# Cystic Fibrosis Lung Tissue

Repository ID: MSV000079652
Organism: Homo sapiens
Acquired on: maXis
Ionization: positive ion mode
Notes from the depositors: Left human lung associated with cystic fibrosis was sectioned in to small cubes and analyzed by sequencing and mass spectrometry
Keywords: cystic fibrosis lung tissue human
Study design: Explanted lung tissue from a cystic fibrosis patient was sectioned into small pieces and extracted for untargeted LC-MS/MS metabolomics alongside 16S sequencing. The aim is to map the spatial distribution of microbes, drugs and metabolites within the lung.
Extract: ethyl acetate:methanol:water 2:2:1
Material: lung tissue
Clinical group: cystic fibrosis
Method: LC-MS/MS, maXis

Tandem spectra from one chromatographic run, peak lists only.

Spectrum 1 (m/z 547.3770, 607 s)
184.0502	6
547.3790	100

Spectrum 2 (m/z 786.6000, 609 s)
146.9837	8
184.0723	100
185.0712	6
476.3047	8
603.5082	10
605.4863	5
782.5141	5
782.5676	9
783.5162	10
783.5576	9
784.5469	12
784.5634	17
786.5989	16

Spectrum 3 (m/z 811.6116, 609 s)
146.9848	6
184.0724	100
185.0705	15
343.1915	7
807.5056	8
808.5153	8
808.6008	11
809.5081	7
809.5942	20

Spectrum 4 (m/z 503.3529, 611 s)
184.0705	2
503.3539	100

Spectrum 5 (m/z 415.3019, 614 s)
124.9959	9
281.1668	5
319.1999	7
321.2108	9
323.2182	7
330.1093	5
337.2211	7
339.1831	6
339.2208	10
340.2244	11
360.3678	8
415.3017	100

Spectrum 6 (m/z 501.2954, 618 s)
120.9693	16
192.9554	15
194.9829	19
290.9283	14
308.9317	13
310.9350	18
341.3058	65
364.9361	11
438.8392	15
443.2332	16
443.2578	28
459.1739	12
461.2596	100
462.2445	19
477.2017	31
477.2307	32
478.1875	18
482.3010	18
492.2798	17
495.0436	17
495.2379	16

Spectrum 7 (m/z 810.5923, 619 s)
184.0730	100
185.0757	6
343.2102	3
473.1972	6
475.2059	6
605.5385	3
627.5225	4
789.4605	5
806.5748	5
807.5074	7
807.5574	12
807.5655	11
808.5762	9
810.6039	16

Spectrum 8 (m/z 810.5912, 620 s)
104.1039	5
125.0036	5
146.9842	12
184.0697	100
185.0768	8
186.0811	5
625.5143	6
806.5435	11
807.5229	10
807.5818	14
808.5659	12
810.5934	45

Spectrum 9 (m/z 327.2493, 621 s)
136.9329	7
172.0721	5
184.0636	3
186.2182	17
257.1367	4
313.2205	6
327.2504	100

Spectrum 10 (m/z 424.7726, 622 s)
144.0916	22
162.9471	36
163.0063	42
166.0176	31
166.0483	23
180.9578	22
269.9088	22
275.1367	18
313.2006	29
343.1994	100
344.1830	26
361.2072	44
367.1852	41
368.2009	25
369.2112	24
369.2904	27
386.7647	44
387.8493	21

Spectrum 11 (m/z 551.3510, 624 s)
136.9321	19
171.0627	8
172.0802	6
192.9618	8
198.9742	5
287.1341	7
321.2019	8
339.2153	6
475.1684	8
475.2167	7
549.2591	23
551.3540	100

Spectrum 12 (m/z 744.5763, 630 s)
146.9882	6
184.0727	100
185.0770	9
601.4550	9
601.5096	19
602.4916	7
605.5250	6
742.4666	10
742.5201	5
744.5675	18

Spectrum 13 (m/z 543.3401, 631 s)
104.1046	24
136.9278	10
146.9784	24
184.0720	31
192.9629	16
341.2723	11
341.3050	39
342.2958	14
398.7597	11
443.2504	15
477.2333	12
487.2727	100
487.5154	9
488.2694	11
497.1696	10
498.4932	19
501.2593	11
506.3326	17
507.9743	16
524.3660	13
543.3422	42

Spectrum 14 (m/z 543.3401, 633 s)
104.1053	65
146.9859	35
150.9562	12
174.9235	15
184.0642	20
192.9466	23
212.0462	16
239.0872	22
341.3046	26
477.2313	13
479.2046	16
487.2749	100
488.2775	28
498.4945	18
507.5031	15
510.0024	25
520.1911	13
522.7287	15
524.3407	13
524.3743	32
525.3691	12
543.3370	62

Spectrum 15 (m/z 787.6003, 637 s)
104.1035	4
125.0059	10
184.0734	100
185.0740	16
186.0789	4
506.3313	5
605.5580	6
783.5317	5
784.5305	14
784.5794	12
785.5196	5
785.5923	13
785.6451	5

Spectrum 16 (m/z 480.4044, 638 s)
109.0920	4
163.0210	4
432.0560	3
478.3055	7
480.4044	100

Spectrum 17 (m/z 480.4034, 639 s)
123.1186	4
144.0913	4
149.1373	5
153.1277	4
308.8930	5
319.3032	5
357.1112	5
480.4029	100

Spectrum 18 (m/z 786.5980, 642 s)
146.9819	6
184.0723	100
185.0741	6
186.0724	2
600.5103	2
603.4626	3
782.4833	7
782.5652	6
783.5190	7
783.5823	6
784.5750	9
786.5963	15

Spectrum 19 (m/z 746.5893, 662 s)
131.0807	5
184.0731	100
185.0741	7
601.4678	3
601.5180	3
602.4808	4
603.5344	3
609.5123	5
743.4987	3
744.4611	3
744.5721	25
746.5999	15

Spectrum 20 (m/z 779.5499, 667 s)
146.9823	19
184.0722	100
185.0721	6
573.4844	6
575.4695	4
576.5121	5
577.4896	5
595.4131	5
597.4390	6
598.4989	9
599.4847	7
721.4588	7
723.5050	8
724.4697	6
756.4682	7
775.5739	6
775.6329	5
779.5521	12

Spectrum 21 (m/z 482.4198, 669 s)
121.1023	6
423.3481	5
482.4181	100

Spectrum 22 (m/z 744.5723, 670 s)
124.9958	12
146.9842	11
184.0723	100
185.0782	11
186.0833	4
279.2726	7
552.5052	9
601.4757	8
601.5287	13
602.4598	6
602.5319	6
603.5381	13
604.5161	4
604.5529	6
605.5084	7
727.5968	5
732.5504	5
734.5478	5
742.4703	5
742.5399	17
744.5800	46

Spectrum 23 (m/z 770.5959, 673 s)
146.9801	9
163.9952	6
184.0710	100
185.0797	9
597.4810	9
629.5053	6
630.5346	8
753.4608	9
754.4880	6
754.5427	7
756.5190	7
766.4504	7
766.5201	11
767.4766	6
767.5536	12
767.9493	5
768.5374	14
768.5806	13
770.5984	29

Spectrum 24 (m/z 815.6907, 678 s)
184.0714	100
185.0722	19
186.0746	8
629.5639	6
755.4607	4
757.5059	5
811.6030	23
812.5204	15
812.5410	11
812.6057	27
813.4846	5
813.5475	5
813.6304	14
813.6874	16
815.7006	5

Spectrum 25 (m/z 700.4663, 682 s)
104.1088	4
124.9998	7
184.0725	100
185.0694	4
339.2762	8
371.2721	3
373.1927	3
374.2023	2
561.4790	3

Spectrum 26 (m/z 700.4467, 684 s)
124.9975	7
184.0737	100
185.0816	5
339.2917	5
362.2816	2
367.1914	3
371.1721	3
373.2082	8
374.2114	3
535.3762	4
535.8862	4
685.5932	3

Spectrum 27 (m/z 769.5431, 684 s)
146.9827	12
184.0714	100
185.0767	10
186.0816	5
585.5038	4
599.4855	5
601.4827	7
626.5402	7
709.5060	11
729.4770	6
756.4813	5
756.5372	11
760.5868	7
766.5067	11
766.5710	9
767.4072	5
767.5301	12
769.5521	9

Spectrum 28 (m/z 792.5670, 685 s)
95.0805	8
124.9965	15
146.9753	11
184.0723	100
185.0773	29
373.1914	8
450.8218	8
542.5031	7
589.5705	8
605.4896	7
605.5276	6
606.5536	8
651.5190	9
726.5593	8
754.5512	6
756.5450	7
757.5557	6
758.5350	5
788.6119	15
789.0418	6
789.6097	19
790.5584	8

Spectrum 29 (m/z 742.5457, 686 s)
95.0857	4
125.0022	7
146.9761	6
166.0594	5
184.0742	100
185.0744	6
186.0764	5
373.2124	4
411.7417	4
551.4838	4
601.4929	5
601.5247	9
602.4949	4
603.5205	4
605.5380	4
666.4455	4
725.5131	4
725.5579	4
727.5768	4
732.5342	5
740.5020	3
742.5524	8

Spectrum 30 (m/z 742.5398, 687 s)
146.9786	6
184.0714	100
601.5137	4
602.5099	5
603.5137	9
604.5366	7
732.5193	5
734.5417	4
735.5838	4
742.5406	12
